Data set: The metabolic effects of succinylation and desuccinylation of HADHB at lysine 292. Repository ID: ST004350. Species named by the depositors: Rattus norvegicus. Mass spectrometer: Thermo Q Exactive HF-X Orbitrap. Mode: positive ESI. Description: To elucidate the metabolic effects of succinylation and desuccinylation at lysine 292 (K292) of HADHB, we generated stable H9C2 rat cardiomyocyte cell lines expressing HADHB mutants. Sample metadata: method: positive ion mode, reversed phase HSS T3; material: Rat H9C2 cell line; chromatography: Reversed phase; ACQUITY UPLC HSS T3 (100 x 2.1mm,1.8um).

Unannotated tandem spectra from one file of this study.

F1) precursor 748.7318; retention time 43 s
- 80.948=74
- 82.945=31
- 138.907=7
- 164.931=34
- 186.912=17
- 196.864=11
- 198.863=18
- 220.911=10
- 222.887=7
- 222.909=7
- 244.870=100
- 246.869=26
- 254.822=10
- 256.820=25
- 258.816=11
- 283.068=20
- 302.830=71
- 304.825=44
- 360.785=17
- 362.787=17
- 420.741=10
- 478.701=9

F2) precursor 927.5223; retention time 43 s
- 80.948=82
- 82.946=31
- 96.923=55
- 98.920=18
- 112.896=37
- 164.931=22
- 169.985=30
- 198.863=17
- 244.870=95
- 246.869=60
- 256.820=20
- 258.815=20
- 283.068=78
- 285.994=18
- 302.830=77
- 304.825=100
- 306.824=28
- 328.852=28
- 362.786=31
- 386.808=26
- 422.738=16
- 480.697=29

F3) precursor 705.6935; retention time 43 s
- 80.948=41
- 82.945=16
- 96.923=100
- 98.920=48
- 120.004=28
- 164.931=37
- 180.903=81
- 186.912=19
- 202.885=13
- 238.861=15
- 244.870=72
- 246.869=19
- 260.844=75
- 262.840=26
- 283.068=19
- 299.041=15
- 302.830=40
- 304.825=27
- 318.800=54
- 320.801=44
- 355.949=21
- 378.762=14

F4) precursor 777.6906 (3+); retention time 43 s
- 164.931=8
- 191.040=8
- 196.864=58
- 198.863=20
- 244.870=7
- 254.822=100
- 256.820=46
- 283.068=18
- 302.829=7
- 312.781=21
- 314.780=14
- 318.806=8
- 328.851=6
- 370.741=23
- 372.741=19
- 391.864=7
- 428.698=25
- 430.696=30
- 446.765=6
- 446.998=6
- 486.659=9
- 488.657=15

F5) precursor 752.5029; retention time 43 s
- 80.948=75
- 82.945=45
- 96.922=35
- 112.896=36
- 164.029=14
- 164.931=49
- 168.964=15
- 169.985=53
- 186.912=23
- 198.863=18
- 228.036=17
- 244.869=100
- 246.868=67
- 258.819=20
- 283.067=73
- 284.073=15
- 285.994=28
- 302.829=58
- 304.824=89
- 306.822=22
- 362.786=22
- 364.782=15

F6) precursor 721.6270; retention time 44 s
- 80.948=100
- 82.945=22
- 96.922=9
- 98.919=4
- 112.896=13
- 114.894=7
- 138.907=15
- 140.903=7
- 164.931=12
- 180.905=7
- 186.912=4
- 191.039=6
- 196.863=21
- 198.862=19
- 244.870=6
- 254.825=25
- 256.819=30
- 258.819=6
- 260.843=7
- 283.072=9
- 314.779=5
- 318.805=4

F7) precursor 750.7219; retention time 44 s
- 80.948=73
- 82.945=40
- 96.923=10
- 140.904=9
- 164.931=39
- 169.985=11
- 186.912=17
- 198.863=19
- 200.859=9
- 220.911=9
- 222.905=10
- 244.870=100
- 246.868=44
- 256.820=19
- 258.816=17
- 283.068=73
- 302.829=66
- 304.825=64
- 306.823=10
- 360.785=12
- 362.786=23
- 420.741=10

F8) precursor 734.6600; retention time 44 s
- 80.948=90
- 82.945=24
- 96.922=100
- 98.919=19
- 112.896=38
- 150.013=18
- 164.931=20
- 180.905=17
- 186.912=14
- 191.039=24
- 207.014=17
- 214.006=16
- 244.870=40
- 254.824=16
- 270.796=17
- 271.963=20
- 283.067=41
- 302.828=23
- 304.830=17
- 328.850=30
- 344.826=21
- 386.807=17

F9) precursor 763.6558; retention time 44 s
- 80.948=99
- 82.946=26
- 96.923=100
- 98.920=44
- 120.004=18
- 164.931=19
- 180.903=45
- 196.864=20
- 198.863=18
- 244.870=53
- 246.869=14
- 254.822=23
- 256.821=33
- 260.843=53
- 262.840=15
- 272.794=15
- 283.068=34
- 299.042=30
- 302.830=35
- 304.825=20
- 318.800=43
- 320.802=30

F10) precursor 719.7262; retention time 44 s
- 80.948=100
- 82.945=13
- 96.922=18
- 98.919=5
- 112.896=26
- 114.894=9
- 134.019=9
- 138.907=19
- 164.931=19
- 180.905=9
- 186.912=6
- 191.039=8
- 196.863=30
- 198.862=11
- 244.869=9
- 254.825=36
- 256.820=20
- 260.843=7
- 283.068=21
- 318.805=7
- 328.851=5
- 333.908=5

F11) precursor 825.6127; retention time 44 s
- 80.948=100
- 82.946=29
- 96.923=72
- 98.920=40
- 112.896=45
- 114.894=13
- 120.004=11
- 180.903=10
- 196.864=13
- 198.863=11
- 220.911=14
- 244.870=30
- 246.869=9
- 254.822=14
- 256.820=14
- 260.843=11
- 262.841=9
- 283.068=44
- 299.042=47
- 302.830=24
- 304.825=13
- 320.802=11

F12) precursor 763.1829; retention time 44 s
- 80.948=56
- 82.945=14
- 96.922=100
- 98.920=32
- 112.896=8
- 114.894=8
- 164.930=13
- 180.905=30
- 196.864=13
- 198.862=11
- 244.869=34
- 254.825=12
- 256.819=16
- 260.842=33
- 272.793=12
- 283.072=14
- 299.045=11
- 302.828=26
- 304.824=9
- 318.804=36
- 320.800=13
- 376.758=10

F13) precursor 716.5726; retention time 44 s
- 80.948=78
- 82.945=43
- 96.923=36
- 112.896=58
- 114.894=23
- 134.019=29
- 164.931=48
- 186.912=37
- 191.040=80
- 244.870=73
- 246.868=45
- 283.068=89
- 288.861=35
- 302.830=30
- 304.825=47
- 306.869=22
- 328.851=100
- 386.809=54
- 388.808=22
- 425.007=17
- 444.773=21
- 446.763=22

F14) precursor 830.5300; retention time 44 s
- 80.948=100
- 82.945=38
- 96.922=57
- 98.919=28
- 112.896=86
- 114.893=36
- 191.039=20
- 196.864=15
- 198.863=18
- 220.911=18
- 222.905=15
- 244.869=56
- 246.868=19
- 254.826=13
- 256.820=27
- 258.819=12
- 271.963=15
- 283.068=39
- 302.829=42
- 304.825=29
- 328.850=20
- 386.808=16

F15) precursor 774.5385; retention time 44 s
- 80.948=100
- 82.945=45
- 96.923=39
- 98.920=18
- 112.896=59
- 114.894=23
- 164.931=33
- 186.912=25
- 191.040=67
- 198.863=14
- 244.870=56
- 246.869=26
- 256.820=19
- 258.816=15
- 283.068=86
- 302.830=28
- 304.825=36
- 328.851=61
- 386.809=43
- 388.809=17
- 444.773=18
- 446.763=16

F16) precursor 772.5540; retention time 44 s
- 80.948=100
- 82.945=42
- 96.922=31
- 98.919=16
- 112.896=43
- 114.893=22
- 164.931=22
- 186.912=21
- 191.039=38
- 198.862=21
- 220.910=20
- 222.905=21
- 244.869=72
- 246.868=27
- 256.820=23
- 258.819=13
- 283.067=53
- 302.829=39
- 304.824=35
- 328.851=38
- 386.808=36
- 444.772=19

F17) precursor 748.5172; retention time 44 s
- 80.948=100
- 82.945=37
- 96.922=8
- 138.907=11
- 140.904=9
- 164.030=24
- 164.931=31
- 186.912=13
- 196.864=13
- 198.863=21
- 220.911=14
- 222.907=9
- 244.870=82
- 246.869=22
- 254.822=12
- 256.820=28
- 258.815=14
- 283.068=79
- 302.830=66
- 304.825=36
- 360.785=14
- 362.787=14

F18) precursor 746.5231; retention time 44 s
- 80.948=100
- 82.945=24
- 96.922=13
- 98.920=11
- 138.907=12
- 164.029=16
- 164.931=19
- 186.912=9
- 196.864=21
- 198.863=19
- 220.911=17
- 222.907=7
- 244.870=62
- 246.869=9
- 254.821=21
- 256.820=29
- 258.815=7
- 283.068=35
- 302.829=56
- 304.825=16
- 360.784=15
- 362.787=7

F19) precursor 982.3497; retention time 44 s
- 80.948=84
- 82.945=30
- 96.923=29
- 98.920=16
- 112.896=21
- 164.030=19
- 196.864=21
- 198.863=25
- 244.870=86
- 246.868=25
- 254.821=21
- 256.820=44
- 258.815=19
- 283.068=100
- 302.829=100
- 304.825=65
- 360.784=23
- 362.787=21
- 420.740=18
- 476.705=16
- 478.701=32
- 480.697=16

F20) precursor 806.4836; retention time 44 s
- 80.948=100
- 82.945=34
- 96.923=19
- 98.920=13
- 112.896=10
- 138.907=11
- 140.904=8
- 164.029=10
- 164.931=10
- 196.864=17
- 198.863=24
- 200.858=7
- 220.910=15
- 222.909=11
- 244.869=31
- 246.868=8
- 254.825=17
- 256.820=34
- 258.819=15
- 283.067=48
- 302.829=27
- 304.824=14

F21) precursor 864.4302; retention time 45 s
- 80.948=67
- 82.945=21
- 96.923=22
- 98.920=13
- 112.896=16
- 164.030=22
- 164.931=19
- 186.912=12
- 196.864=13
- 198.863=17
- 244.870=100
- 246.868=23
- 254.822=14
- 256.820=24
- 283.068=59
- 302.829=96
- 304.825=49
- 360.784=22
- 362.787=17
- 418.745=12
- 476.705=12
- 478.701=18

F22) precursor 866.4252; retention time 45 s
- 80.948=58
- 82.945=22
- 96.923=19
- 112.896=15
- 164.030=20
- 164.931=25
- 169.985=16
- 186.912=13
- 196.864=11
- 198.863=17
- 244.870=100
- 246.868=34
- 256.820=21
- 258.816=13
- 283.068=78
- 302.829=83
- 304.825=66
- 360.785=17
- 362.786=22
- 420.740=15
- 478.701=20
- 480.698=12

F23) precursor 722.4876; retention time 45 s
- 80.948=100
- 82.945=22
- 96.922=11
- 98.919=5
- 112.896=19
- 114.894=10
- 134.019=4
- 138.907=16
- 140.904=7
- 164.930=8
- 180.903=7
- 196.863=24
- 198.863=21
- 244.869=5
- 254.825=27
- 256.820=32
- 258.820=6
- 260.843=7
- 283.068=13
- 299.046=6
- 314.779=4
- 318.805=5

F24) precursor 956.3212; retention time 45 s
- 80.948=100
- 82.946=25
- 96.923=24
- 98.920=10
- 112.896=27
- 114.894=14
- 138.907=14
- 196.864=37
- 198.863=28
- 244.870=15
- 254.822=43
- 256.820=54
- 258.816=14
- 260.843=11
- 283.068=35
- 299.041=13
- 314.781=11
- 318.806=13
- 320.801=9
- 372.741=11
- 430.698=14
- 432.690=10

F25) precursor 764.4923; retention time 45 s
- 80.948=63
- 82.945=20
- 96.922=100
- 98.920=44
- 164.029=13
- 164.931=22
- 180.002=12
- 180.903=36
- 196.864=12
- 198.863=13
- 244.870=48
- 246.868=12
- 256.820=18
- 260.843=43
- 262.840=13
- 272.793=15
- 283.068=47
- 299.041=42
- 302.829=31
- 304.825=17
- 318.805=34
- 320.800=24

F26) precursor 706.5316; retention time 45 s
- 80.948=33
- 82.945=14
- 96.922=100
- 98.920=50
- 120.004=17
- 164.029=12
- 164.931=31
- 180.002=13
- 180.905=56
- 186.912=13
- 244.869=48
- 246.868=14
- 260.842=51
- 262.844=17
- 283.072=40
- 299.046=39
- 302.828=28
- 304.824=18
- 318.804=43
- 320.800=32
- 355.947=12
- 378.759=11

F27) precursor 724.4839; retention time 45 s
- 80.948=100
- 82.945=32
- 96.922=14
- 98.919=4
- 112.896=12
- 114.894=8
- 138.907=14
- 140.903=10
- 164.930=7
- 180.905=7
- 196.863=19
- 198.862=26
- 200.858=7
- 244.869=6
- 254.825=18
- 256.819=34
- 258.819=15
- 260.842=7
- 283.072=20
- 299.045=6
- 314.778=4
- 318.806=5

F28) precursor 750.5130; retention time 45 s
- 80.949=50
- 82.946=26
- 96.922=11
- 112.896=8
- 164.030=20
- 164.931=23
- 169.985=11
- 186.912=11
- 196.864=7
- 198.863=13
- 200.859=7
- 220.911=7
- 244.870=55
- 246.869=23
- 256.820=15
- 258.815=11
- 283.068=100
- 284.073=13
- 302.829=37
- 304.825=35
- 360.785=7
- 362.786=12

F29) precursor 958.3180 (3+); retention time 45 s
- 198.863=40
- 254.826=57
- 256.820=100
- 258.820=44
- 283.068=86
- 299.046=28
- 302.829=21
- 314.780=23
- 316.774=16
- 318.806=18
- 320.801=18
- 372.741=29
- 374.734=28
- 430.695=34
- 432.689=40
- 434.692=14
- 488.656=16
- 490.657=24
- 492.652=13
- 494.674=13
- 548.606=23
- 550.608=21

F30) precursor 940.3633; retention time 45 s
- 80.948=48
- 82.945=17
- 96.922=100
- 98.919=46
- 112.896=21
- 164.029=16
- 180.905=21
- 244.869=70
- 246.868=22
- 260.842=50
- 262.844=20
- 283.067=74
- 299.046=44
- 302.829=62
- 304.824=37
- 318.805=55
- 320.800=43
- 376.759=14
- 378.761=17
- 436.717=15
- 494.672=22
- 496.673=14

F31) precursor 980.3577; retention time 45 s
- 80.948=90
- 82.945=26
- 96.923=38
- 98.920=20
- 112.896=22
- 164.030=25
- 196.864=26
- 198.863=25
- 244.870=78
- 246.868=16
- 254.822=30
- 256.820=46
- 258.816=16
- 283.068=100
- 299.041=28
- 302.829=95
- 304.825=38
- 360.785=25
- 362.786=17
- 476.707=20
- 478.700=25
- 536.665=13

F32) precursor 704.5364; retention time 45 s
- 80.948=33
- 82.945=8
- 96.922=100
- 98.920=31
- 120.004=17
- 164.029=10
- 164.931=24
- 176.040=12
- 180.002=10
- 180.905=43
- 186.912=11
- 238.859=8
- 244.869=38
- 260.842=41
- 283.072=23
- 299.045=16
- 302.828=26
- 304.829=9
- 318.804=36
- 320.799=13
- 355.947=10
- 376.759=10

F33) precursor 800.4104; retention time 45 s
- 80.948=53
- 82.945=17
- 96.922=100
- 98.920=50
- 112.896=10
- 138.907=6
- 196.864=11
- 198.862=9
- 214.006=9
- 214.835=5
- 244.869=7
- 254.826=13
- 256.820=13
- 258.819=8
- 260.843=5
- 270.797=6
- 271.963=9
- 272.793=15
- 273.961=5
- 274.792=10
- 283.067=12
- 302.829=6

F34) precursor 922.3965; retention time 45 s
- 80.948=77
- 82.945=23
- 96.923=27
- 98.920=17
- 112.896=15
- 164.030=30
- 164.931=16
- 196.864=22
- 198.863=22
- 244.870=90
- 246.868=19
- 254.822=24
- 256.820=36
- 283.068=74
- 299.041=19
- 302.829=100
- 304.825=40
- 360.785=24
- 362.786=16
- 420.741=13
- 476.705=15
- 478.700=21

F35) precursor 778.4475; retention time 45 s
- 80.948=100
- 82.945=12
- 96.923=13
- 112.896=14
- 114.894=5
- 134.019=4
- 138.907=15
- 164.931=9
- 186.912=5
- 191.040=7
- 196.864=40
- 198.863=12
- 244.870=5
- 254.822=46
- 256.821=23
- 260.843=4
- 283.068=17
- 312.782=9
- 314.781=5
- 370.742=8
- 372.734=6
- 430.700=4

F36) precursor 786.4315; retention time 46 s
- 80.948=100
- 82.945=59
- 96.922=25
- 98.920=9
- 138.907=11
- 140.903=13
- 164.930=7
- 196.866=14
- 198.862=35
- 200.861=19
- 244.872=19
- 246.866=7
- 254.823=12
- 256.822=37
- 258.818=37
- 260.816=11
- 260.848=7
- 283.070=23
- 302.826=13
- 304.827=11
- 316.777=8
- 374.738=7

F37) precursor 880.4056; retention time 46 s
- 80.948=50
- 96.922=100
- 98.919=35
- 112.896=33
- 114.893=18
- 164.029=22
- 164.931=22
- 176.040=20
- 180.905=36
- 244.869=84
- 246.868=18
- 260.843=72
- 262.844=20
- 283.067=79
- 299.046=43
- 302.829=75
- 304.824=34
- 318.805=73
- 320.801=42
- 376.759=20
- 378.761=18
- 494.672=20

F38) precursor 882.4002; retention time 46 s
- 80.948=45
- 82.945=16
- 96.922=85
- 98.920=32
- 112.896=25
- 164.029=19
- 164.931=22
- 180.002=17
- 180.903=36
- 244.870=83
- 246.868=26
- 260.843=58
- 262.840=23
- 283.068=100
- 299.046=49
- 302.829=68
- 304.824=40
- 318.806=59
- 320.801=47
- 376.760=14
- 378.761=20
- 494.673=18

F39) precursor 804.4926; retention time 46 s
- 80.948=100
- 82.945=28
- 96.922=39
- 98.920=30
- 112.896=10
- 138.907=11
- 140.903=6
- 164.029=12
- 164.931=12
- 186.912=6
- 196.864=23
- 198.863=18
- 220.911=15
- 244.869=31
- 254.825=25
- 256.819=28
- 258.819=9
- 283.072=36
- 299.046=7
- 302.829=28
- 304.824=10
- 360.790=7

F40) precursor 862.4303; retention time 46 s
- 80.948=62
- 82.945=17
- 96.923=45
- 98.920=21
- 112.896=17
- 160.035=23
- 164.030=24
- 164.931=20
- 180.903=14
- 196.864=15
- 244.870=100
- 246.868=18
- 254.822=17
- 256.820=19
- 260.843=17
- 283.068=47
- 302.829=91
- 304.825=31
- 318.806=16
- 320.800=17
- 360.784=25
- 476.705=16

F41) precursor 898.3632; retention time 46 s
- 80.948=100
- 82.945=24
- 96.922=19
- 98.920=8
- 112.896=20
- 114.894=10
- 138.907=12
- 196.863=28
- 198.862=27
- 244.869=15
- 254.825=34
- 256.819=46
- 258.819=13
- 260.842=10
- 283.072=49
- 299.045=13
- 302.828=12
- 314.779=9
- 318.804=10
- 372.740=11
- 374.033=8
- 430.695=8

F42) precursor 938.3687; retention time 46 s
- 80.948=50
- 82.945=16
- 96.922=100
- 98.919=39
- 112.896=31
- 114.893=17
- 164.029=21
- 164.930=22
- 176.040=18
- 180.905=22
- 244.869=75
- 260.842=52
- 283.067=82
- 299.046=39
- 302.829=74
- 304.824=34
- 318.805=65
- 320.800=31
- 376.759=18
- 378.762=17
- 435.887=18
- 494.672=22

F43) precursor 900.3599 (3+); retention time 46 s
- 196.864=27
- 198.863=33
- 244.870=13
- 254.822=40
- 256.820=76
- 258.816=36
- 283.068=100
- 299.041=23
- 302.830=24
- 304.825=16
- 314.780=18
- 316.775=14
- 318.807=14
- 320.801=13
- 372.741=19
- 374.036=26
- 374.735=21
- 406.132=14
- 430.697=22
- 432.690=31
- 478.701=13
- 490.646=17

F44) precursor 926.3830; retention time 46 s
- 80.948=53
- 82.945=21
- 96.922=31
- 112.896=23
- 164.029=27
- 164.931=30
- 169.985=22
- 244.869=91
- 246.868=42
- 256.820=14
- 283.068=100
- 284.072=14
- 299.041=14
- 302.829=85
- 304.825=79
- 306.823=14
- 360.784=15
- 362.786=25
- 386.809=14
- 420.740=16
- 478.701=24
- 480.696=25

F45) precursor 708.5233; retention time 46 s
- 80.948=52
- 82.945=18
- 96.923=61
- 98.920=40
- 164.030=20
- 164.931=67
- 180.002=18
- 180.903=84
- 186.912=35
- 222.912=28
- 244.870=100
- 246.868=34
- 260.843=59
- 262.840=39
- 283.068=94
- 299.041=60
- 302.829=62
- 304.825=36
- 318.806=36
- 320.801=55
- 355.948=32
- 377.931=19

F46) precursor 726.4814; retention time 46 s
- 80.948=100
- 82.945=46
- 96.923=15
- 112.896=9
- 138.907=12
- 140.903=12
- 164.931=18
- 180.905=7
- 186.912=9
- 196.863=14
- 198.862=28
- 200.858=13
- 244.869=22
- 254.825=12
- 256.819=36
- 258.819=25
- 260.843=11
- 283.067=60
- 299.046=7
- 302.829=11
- 318.806=8
- 374.034=24

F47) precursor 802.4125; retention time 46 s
- 80.948=100
- 82.945=27
- 96.923=98
- 98.920=64
- 112.896=13
- 138.907=12
- 160.034=12
- 164.929=13
- 196.864=23
- 198.863=15
- 214.007=10
- 220.908=12
- 244.870=29
- 254.822=25
- 256.821=23
- 258.816=11
- 271.964=10
- 272.794=11
- 274.793=13
- 283.069=29
- 302.831=23
- 374.036=11

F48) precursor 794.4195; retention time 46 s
- 80.948=67
- 82.945=16
- 96.923=100
- 98.920=19
- 112.896=13
- 114.894=6
- 164.931=11
- 176.040=11
- 186.912=7
- 191.039=8
- 196.863=12
- 214.006=8
- 244.869=11
- 254.825=14
- 256.819=11
- 270.797=15
- 271.962=9
- 272.793=7
- 283.067=26
- 299.046=7
- 302.829=8
- 328.851=9

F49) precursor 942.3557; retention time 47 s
- 80.948=73
- 82.945=21
- 96.922=73
- 98.919=30
- 112.896=33
- 164.029=17
- 164.931=27
- 180.905=21
- 186.912=14
- 244.869=66
- 246.868=24
- 260.843=37
- 262.844=21
- 283.067=100
- 299.046=40
- 302.829=61
- 304.824=41
- 318.805=37
- 320.800=39
- 328.850=14
- 374.033=14
- 377.932=15

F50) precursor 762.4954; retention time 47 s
- 80.948=83
- 82.945=24
- 96.923=100
- 98.920=33
- 112.896=16
- 120.004=18
- 164.030=16
- 164.931=37
- 176.040=25
- 180.903=38
- 186.912=20
- 196.864=15
- 244.870=64
- 254.821=16
- 256.820=17
- 260.843=48
- 283.068=59
- 299.041=26
- 302.829=42
- 304.825=16
- 318.806=45
- 355.949=16

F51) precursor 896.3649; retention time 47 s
- 80.948=100
- 82.945=28
- 96.923=39
- 98.919=17
- 112.896=31
- 114.894=13
- 138.907=12
- 164.931=21
- 191.040=19
- 196.863=29
- 198.863=18
- 244.870=33
- 254.821=36
- 256.820=29
- 260.843=13
- 283.068=73
- 299.040=13
- 302.829=21
- 304.825=13
- 318.806=13
- 372.023=16
- 374.035=41

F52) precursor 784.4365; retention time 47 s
- 80.948=100
- 82.945=43
- 96.922=14
- 112.896=6
- 138.907=12
- 140.903=11
- 164.930=9
- 186.911=6
- 196.863=20
- 198.862=32
- 200.858=13
- 244.869=20
- 254.825=17
- 256.819=42
- 258.819=27
- 283.072=16
- 302.828=13
- 304.829=7
- 314.779=7
- 316.779=7
- 374.033=32
- 374.733=7

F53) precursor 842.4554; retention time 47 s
- 80.948=100
- 82.945=34
- 96.922=38
- 98.920=13
- 112.896=20
- 164.029=12
- 164.931=29
- 186.912=14
- 196.863=19
- 198.862=24
- 244.869=81
- 246.868=21
- 254.825=17
- 256.819=32
- 258.819=19
- 283.072=48
- 302.828=77
- 304.824=36
- 360.790=16
- 362.785=12
- 374.034=77
- 478.699=15

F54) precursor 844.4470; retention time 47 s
- 80.948=98
- 82.945=40
- 96.922=58
- 98.919=19
- 112.896=20
- 164.029=19
- 164.930=35
- 186.912=17
- 196.864=16
- 198.862=24
- 244.869=100
- 246.868=35
- 254.825=15
- 256.820=32
- 258.819=23
- 283.067=69
- 302.829=87
- 304.824=63
- 360.791=16
- 362.786=18
- 374.034=61
- 478.701=16

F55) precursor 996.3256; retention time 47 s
- 80.948=87
- 82.945=26
- 96.923=100
- 98.920=37
- 112.896=42
- 114.894=23
- 120.004=17
- 164.929=17
- 176.040=18
- 191.040=20
- 244.870=59
- 260.843=34
- 283.068=93
- 299.041=45
- 302.829=61
- 304.825=29
- 318.800=41
- 320.801=23
- 374.035=25
- 377.932=16
- 435.886=19
- 494.674=17

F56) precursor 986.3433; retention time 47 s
- 80.948=49
- 82.945=21
- 96.923=42
- 98.920=14
- 112.896=27
- 164.029=12
- 164.931=20
- 169.985=17
- 191.040=11
- 226.046=15
- 244.870=48
- 246.868=22
- 271.963=12
- 283.068=100
- 284.073=16
- 299.041=12
- 302.829=40
- 304.825=44
- 362.787=14
- 374.036=20
- 478.701=12
- 480.697=14

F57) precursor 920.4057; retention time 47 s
- 80.948=100
- 82.945=30
- 96.923=67
- 98.920=31
- 112.896=36
- 114.894=18
- 160.034=25
- 162.050=18
- 164.030=27
- 164.931=21
- 196.864=24
- 244.870=92
- 254.821=27
- 256.820=27
- 271.963=21
- 283.068=83
- 299.041=27
- 302.829=87
- 304.825=28
- 360.785=23
- 374.035=26
- 476.705=19

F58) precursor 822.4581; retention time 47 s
- 80.948=76
- 82.946=28
- 96.923=100
- 98.920=40
- 112.896=24
- 114.894=13
- 120.004=21
- 164.931=28
- 176.041=14
- 180.903=19
- 186.912=16
- 244.870=42
- 260.843=24
- 283.068=55
- 299.041=24
- 302.830=29
- 304.825=18
- 318.806=20
- 320.801=15
- 355.948=14
- 374.036=18
- 377.931=13

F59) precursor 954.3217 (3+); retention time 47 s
- 196.864=20
- 197.043=12
- 244.870=25
- 254.822=41
- 256.820=38
- 283.068=100
- 299.041=29
- 302.829=41
- 304.825=23
- 318.806=21
- 320.802=13
- 372.024=26
- 372.741=16
- 374.035=72
- 391.865=20
- 406.133=18
- 428.700=12
- 430.696=21
- 488.657=13
- 494.675=13
- 546.613=12
- 723.062=25

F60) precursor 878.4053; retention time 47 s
- 80.948=99
- 82.946=34
- 96.923=100
- 98.920=35
- 112.896=42
- 114.894=20
- 160.034=19
- 162.050=20
- 164.931=21
- 176.040=25
- 176.065=33
- 186.912=18
- 191.040=22
- 244.870=70
- 260.843=37
- 271.963=18
- 283.068=65
- 299.042=20
- 302.830=50
- 304.825=20
- 318.800=32
- 374.036=21
